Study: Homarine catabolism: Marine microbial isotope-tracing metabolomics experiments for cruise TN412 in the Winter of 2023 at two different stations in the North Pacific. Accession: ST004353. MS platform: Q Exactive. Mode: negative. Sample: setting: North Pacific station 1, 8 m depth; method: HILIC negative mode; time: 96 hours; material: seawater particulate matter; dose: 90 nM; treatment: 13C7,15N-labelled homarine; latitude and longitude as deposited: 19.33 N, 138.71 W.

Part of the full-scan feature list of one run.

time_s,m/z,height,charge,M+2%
1027,71.013,4.8e4,-,-
1027,157.012,3.6e4,-,-
1027,168.960,2.9e4,-,-
1027,78.958,2.6e4,-,-
1028,194.927,3.8e4,-,-
1029,61.001,2.4e5,-,-
1029,117.091,7.3e4,-,-
1029,61.004,6.2e4,-,-
1029,212.018,4.7e4,-,-
1029,283.630,3.8e4,-,-
1030,76.990,3.6e4,-,-
1030,212.877,3.5e4,-,-
1030,93.008,2.9e4,-,-
1031,61.027,6.4e4,-,-
1032,61.115,1.8e5,-,-
1032,196.885,2.6e4,-,-
1035,95.951,3.4e4,-,-
1036,117.018,4.6e4,-,-
1036,138.910,3.7e4,-,-
1036,204.913,3.1e4,-,-
1037,141.001,7.9e4,-,-
1037,98.966,3.9e4,-,-
1038,188.939,8.7e4,-,-
1038,81.045,3.9e4,-,-
1038,178.902,3.5e4,-,-
1038,99.044,2.8e4,-,-
1038,120.056,2.8e4,-,-
1038,116.959,2.7e4,-,-
1039,122.967,1.4e5,-,-
1039,118.926,8.5e4,-,-
1039,148.112,4.4e4,-,-
1040,95.979,5.1e4,-,-
1040,100.003,2.8e4,-,-
1041,109.040,1.2e5,-,-
1041,284.268,2.9e4,-,-
1041,110.939,2.8e4,-,-
1041,94.029,2.7e4,-,-
1042,107.049,3.3e4,-,-
1044,235.122,3.6e4,-,-
1044,157.012,3.1e4,-,-
1044,228.070,3.0e4,-,-
1045,169.098,4.9e4,-,-
1045,328.879,3.3e4,-,-
1045,165.040,2.7e4,-,-
1046,140.965,1.1e5,-,-
1046,96.976,2.7e4,-,-
1047,172.957,2.8e4,-,-
1047,136.942,2.6e4,-,-
1047,188.954,3.1e4,-,-
1047,226.887,2.3e4,-,-
1049,61.037,3.4e4,-,-
1049,214.934,2.5e4,-,-
1050,136.891,8.2e4,-,-
1050,256.891,2.7e4,-,-
1051,165.019,2.0e5,-,-
1054,141.001,8.6e4,-,-
1056,143.071,3.4e4,-,-
1057,87.019,3.3e4,-,-
1057,95.024,3.2e4,-,-
1057,134.035,2.2e4,-,-
1058,328.926,4.3e4,-,-
1058,172.957,2.7e4,-,-
1059,68.013,5.9e4,-,-
1059,92.024,5.5e4,-,-
1059,82.040,4.7e4,-,-
1059,78.918,4.5e4,-,-
1059,168.961,4.3e4,-,-
1059,96.976,3.2e4,-,-
1059,82.029,3.2e4,-,-
1059,122.035,2.8e4,-,-
1060,162.959,1.5e5,-,-
1061,76.990,4.7e4,-,-
1061,61.005,3.7e4,-,-
1061,135.970,2.7e4,-,-
1063,74.993,1.8e5,-,-
1063,61.027,6.9e4,-,-
1064,61.027,7.4e4,-,-
1064,71.013,4.0e4,-,-
1064,94.029,2.9e4,-,-
1064,115.003,2.6e4,-,-
1064,214.081,1.4e5,-,-
1065,194.906,1.7e5,-,-
1065,114.933,1.2e5,-,-
1065,99.925,1.0e5,-,-
1065,86.024,5.4e4,-,-
1065,212.132,4.3e4,-,-
1065,138.910,3.9e4,-,-
1066,118.926,8.4e4,-,-
1066,204.913,3.6e4,-,-
1066,116.079,2.6e4,-,-
1067,134.894,1.2e5,-,-
1067,136.891,5.4e4,-,-
1067,129.055,4.9e4,-,-
1067,228.070,2.2e4,-,-
1068,178.903,4.1e4,-,-
1069,100.039,1.9e4,-,-
1070,74.993,2.1e5,-,-
1070,283.630,3.6e4,-,-
1071,199.170,4.3e4,-,-
1071,96.976,4.0e4,-,-
1071,328.879,3.8e4,-,-
1072,172.885,2.5e4,-,-
1073,61.036,8.5e4,-,-
1073,82.960,2.0e4,-,-
1074,156.942,2.2e5,-,-
1074,115.920,3.0e4,-,-
1075,80.011,4.4e4,-,-
1076,168.961,3.3e4,-,-
1076,264.899,3.1e4,-,-
1078,81.045,3.4e4,-,-
1078,238.890,2.6e4,-,-
1079,166.957,8.6e4,-,-
1079,122.035,2.6e4,-,-
1081,75.993,4.0e4,-,-
1081,148.051,2.4e4,-,-
1081,90.009,3.0e4,-,-
1084,107.035,1.2e5,-,-
1084,194.952,5.5e4,-,-
1085,157.086,2.5e4,-,-
1086,188.954,4.3e4,-,-
1086,283.629,3.4e4,-,-
1086,116.959,3.3e4,-,-
1086,256.236,3.2e4,-,-
1086,294.904,3.0e4,-,-
1086,152.983,2.9e4,-,-
1086,212.877,2.9e4,-,-
1087,214.081,1.2e5,-,-
1088,61.004,5.4e4,-,-
1088,134.918,3.5e4,-,-
1088,244.906,2.5e4,-,-
1089,61.001,2.4e5,-,-
1089,95.024,4.5e4,-,-
1089,204.913,3.9e4,-,-
1090,284.268,3.1e4,-,-
1090,235.121,2.8e4,-,-
1092,61.027,7.2e4,-,-
1092,254.919,5.7e4,-,-
1093,228.932,7.7e4,-,-
1094,100.985,1.5e5,-,-
1094,214.934,3.0e4,-,-
1094,165.019,1.9e4,-,-
1095,171.067,4.1e4,-,-
1095,82.960,3.0e4,-,-
1095,131.035,3.0e4,-,-
1095,206.047,2.1e4,-,-
1096,328.879,3.6e4,-,-
1096,167.057,2.4e4,-,-
1097,87.019,2.4e4,-,-
1098,180.958,1.4e5,-,-
1098,99.044,3.4e4,-,-
1098,256.891,2.9e4,-,-
1098,226.885,2.1e4,-,-
1099,150.066,3.4e4,-,-
1100,214.081,1.5e5,-,-
1100,120.971,8.6e4,-,-
1100,262.908,7.0e4,-,-
1100,209.009,3.8e4,-,-
1100,61.009,3.4e4,-,-
1100,280.906,4.5e4,-,-
1100,176.941,3.4e4,-,-
1100,78.958,2.8e4,-,-
1100,138.910,2.0e4,-,-
1102,212.877,3.5e4,-,-
1102,134.985,3.5e4,-,-
1103,61.005,4.6e4,-,-
1103,98.966,4.5e4,-,-
1103,283.629,3.6e4,-,-
1103,114.019,3.3e4,-,-
1103,143.071,2.9e4,-,-
1104,117.018,3.8e4,-,-
1105,134.894,1.9e5,-,-
1105,141.001,1.0e5,-,-
1105,139.937,3.3e4,-,-
1105,165.019,2.2e4,-,-
1108,68.013,1.3e5,-,-
1108,92.024,1.2e5,-,-
1108,145.051,1.2e5,-,-
1108,163.062,7.2e4,-,-
1108,133.051,4.6e4,-,-
1109,122.035,7.6e4,-,-
1109,171.067,6.5e4,-,-
1110,222.915,1.3e5,-,-
1110,168.961,5.0e4,-,-
1110,75.993,2.6e4,-,-
1111,130.040,5.9e4,-,-
1111,148.112,4.5e4,-,-
1111,162.067,3.1e4,-,-
1111,219.175,3.1e4,-,-
1111,114.019,3.1e4,-,-
1111,224.930,2.7e4,-,-
1111,133.040,2.6e4,-,-
1112,61.004,5.4e4,-,-
1112,93.008,3.1e4,-,-
1113,145.097,3.2e4,-,-
1113,96.008,2.9e4,-,-
1113,204.913,2.6e4,-,-
1114,136.051,9.4e4,-,-
1114,65.997,4.7e4,-,-
1114,159.067,4.6e4,-,-
1114,99.019,4.0e4,-,-
